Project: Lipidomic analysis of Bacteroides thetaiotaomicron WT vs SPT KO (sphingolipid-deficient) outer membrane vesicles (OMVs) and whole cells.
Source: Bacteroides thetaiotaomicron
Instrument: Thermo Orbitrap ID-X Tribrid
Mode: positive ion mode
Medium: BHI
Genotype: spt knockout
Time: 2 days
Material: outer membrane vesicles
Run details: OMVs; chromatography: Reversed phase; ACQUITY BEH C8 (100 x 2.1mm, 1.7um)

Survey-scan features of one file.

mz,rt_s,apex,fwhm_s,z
316.321,243,2.4e7,3,1
328.321,245,1.6e7,3,1
350.267,245,5.3e5,2,1
352.321,245,4.6e5,4,1
285.242,245,4.3e5,2,1
324.251,246,4.3e5,2,1
383.204,247,3.7e5,2,1
316.321,247,2.4e7,2,1
403.280,247,3.8e5,2,1
284.295,248,7.6e5,2,1
355.224,248,4.6e5,2,1
332.331,249,1.1e6,2,1
371.241,249,6.2e5,2,1
285.206,249,7.1e5,6,-
267.195,250,3.5e5,6,1
399.251,251,7.7e7,2,1
457.304,251,3.7e6,2,1
299.162,251,3.4e6,2,1
421.233,251,1.8e6,2,1
272.295,251,1.1e6,2,1
300.290,251,3.5e5,2,1
310.238,251,1.1e6,2,1
415.183,254,3.5e5,2,1
332.316,255,9.9e5,2,1
357.147,255,4.9e5,3,1
354.337,255,3.3e6,6,1
342.337,255,1.7e6,3,1
371.327,256,1.1e6,2,1
268.263,256,4.6e5,2,1
393.309,256,5.8e5,2,1
488.358,256,4.2e5,5,-
532.384,256,3.8e5,5,1
309.204,256,3.5e5,2,1
425.215,258,4.4e7,2,1
631.393,258,4.5e5,2,2
330.336,258,2.6e8,2,1
403.233,258,2.4e7,2,1
329.160,258,8.1e6,2,1
827.440,258,7.3e6,2,1
361.222,258,4.7e6,2,1
284.331,258,3.2e6,2,1
273.097,258,2.7e6,2,1
441.189,258,1.6e6,2,1
374.363,258,1.4e6,2,1
259.154,258,1.3e6,2,1
217.034,258,1.2e6,2,1
213.076,258,1.1e6,2,1
461.286,258,9.9e5,2,1
565.353,258,8.3e5,2,2
269.138,258,6.4e5,2,-
609.379,258,6.3e5,2,2
754.543,258,6.1e5,2,1
333.346,258,3.4e5,2,-
417.296,259,4.9e6,2,1
399.285,259,1.8e6,2,1
543.340,259,8.3e5,2,2
587.367,259,6.6e5,2,2
455.243,259,4.7e5,2,1
439.278,259,8.9e5,2,1
521.327,259,5.8e5,3,2
312.253,259,4.5e5,2,-
980.594,259,4.3e5,2,1
523.230,259,4.1e5,2,1
1024.620,259,3.6e5,2,1
499.314,260,5.5e5,3,2
936.568,260,4.6e5,2,1
892.542,260,5.6e5,2,1
848.516,260,5.0e5,3,1
804.490,261,5.1e5,3,1
760.464,261,4.9e5,2,1
716.437,261,3.8e5,2,1
286.310,263,8.7e6,2,1
372.347,266,1.3e6,2,1
346.332,268,8.3e5,2,1
371.163,268,4.9e5,2,1
429.198,268,3.6e5,2,1
433.133,268,3.6e5,2,1
356.352,269,4.8e7,2,1
344.352,269,2.5e6,3,1
326.269,271,2.6e6,3,1
331.224,271,2.0e6,3,1
810.558,271,6.6e5,3,1
431.312,271,6.2e6,2,1
413.301,271,1.9e6,2,1
453.294,271,1.1e6,2,1
766.531,271,1.0e6,3,1
469.259,271,5.1e5,2,1
537.246,271,4.2e5,2,1
854.584,271,3.4e5,3,1
475.276,271,3.4e5,3,1
678.479,271,2.1e6,3,1
722.505,271,1.5e6,3,1
370.295,272,1.1e7,3,1
634.453,272,2.8e6,3,1
227.128,272,2.4e6,3,1
353.269,272,8.9e5,2,1
375.251,272,6.5e5,3,1
458.348,272,2.9e7,3,1
414.322,272,1.9e7,3,1
502.374,272,1.6e7,3,1
397.295,272,9.7e6,3,1
546.400,272,7.2e6,3,1
441.321,272,4.8e6,3,1
590.427,272,4.1e6,3,1
482.369,272,2.2e6,3,1
271.154,272,1.7e6,3,1
438.343,272,1.6e6,3,1
485.347,272,6.3e5,3,1
419.277,272,4.7e5,3,1
526.395,273,2.0e6,3,1
570.421,273,1.6e6,2,1
614.448,273,1.0e6,3,1
658.474,273,6.0e5,3,1
345.356,273,5.0e5,3,-
702.500,273,3.6e5,3,1
312.326,274,2.3e6,3,1
389.215,279,3.5e5,10,1
688.521,280,3.4e5,5,1
531.274,281,7.0e5,2,1
644.495,281,4.7e5,5,1
556.442,281,8.5e5,6,1
600.468,281,7.1e5,5,1
424.364,281,1.5e6,6,1
468.390,281,1.5e6,6,-
384.311,284,4.0e5,7,1
512.416,284,1.1e6,6,-
428.337,284,4.8e5,6,1
380.337,284,4.5e5,6,-
472.363,284,3.5e5,4,1
531.274,284,9.2e5,2,1
363.311,284,7.0e5,3,1
407.337,284,5.3e5,2,1
319.284,284,4.1e5,2,1
469.393,284,3.7e5,6,-
295.224,286,1.3e6,2,1
379.177,286,4.5e5,3,1
371.211,286,4.0e5,3,1
317.206,286,3.8e5,3,1
357.195,286,3.6e5,3,1
399.358,287,7.1e5,2,1
421.340,287,4.5e5,2,1
412.306,287,3.4e5,3,1
408.332,288,1.2e6,3,1
452.358,289,7.4e6,2,1
496.385,289,6.9e6,2,1
358.368,289,6.5e6,3,1
540.411,289,4.7e6,3,1
584.437,290,3.2e6,2,1
628.463,290,2.1e6,3,1
672.490,290,1.2e6,3,1
716.516,290,6.1e5,2,1
420.332,297,5.1e5,2,1
746.563,297,3.5e5,3,1
702.537,297,5.3e5,3,1
658.510,298,8.5e5,3,1
614.484,298,1.2e6,3,1
570.458,298,1.6e6,3,1
482.405,299,3.9e6,3,1
526.432,299,2.5e6,3,1
438.379,299,4.4e6,3,1
394.353,299,1.4e6,3,1
377.326,299,8.9e5,3,1
421.353,299,4.1e5,3,1
309.240,300,1.8e6,2,1
393.193,300,5.0e5,3,1
385.226,300,4.3e5,3,1
371.211,300,4.1e5,3,1
510.356,301,8.2e5,2,1
331.222,301,4.3e5,3,1
322.272,302,4.6e5,3,1
300.290,302,4.6e5,3,1
256.264,305,1.2e6,3,1
422.348,306,8.9e5,3,1
466.374,306,7.9e6,3,1
510.400,307,5.3e6,2,1
554.426,307,3.1e6,3,1
598.453,307,1.9e6,3,1
642.479,307,1.1e6,3,1
686.505,307,6.0e5,3,1
510.356,309,1.3e7,3,1
532.337,309,1.6e6,3,1
363.182,314,5.2e5,3,-
411.137,314,4.3e5,3,1
431.170,314,4.1e5,4,1
727.275,314,9.8e5,2,1
349.166,314,8.8e5,3,1
281.179,314,8.7e5,3,1
313.205,314,6.2e5,3,1
341.200,314,5.1e5,3,1
613.373,314,4.9e5,2,1
607.356,314,4.7e5,2,1
425.153,314,3.9e5,3,1
654.332,314,1.7e8,2,1
637.305,314,1.0e8,3,1
659.287,314,3.3e7,3,1
695.359,314,1.6e7,3,1
972.481,314,9.9e6,2,2
1290.630,314,8.8e6,2,1
974.959,314,3.4e6,2,2
1295.586,314,3.0e6,2,1
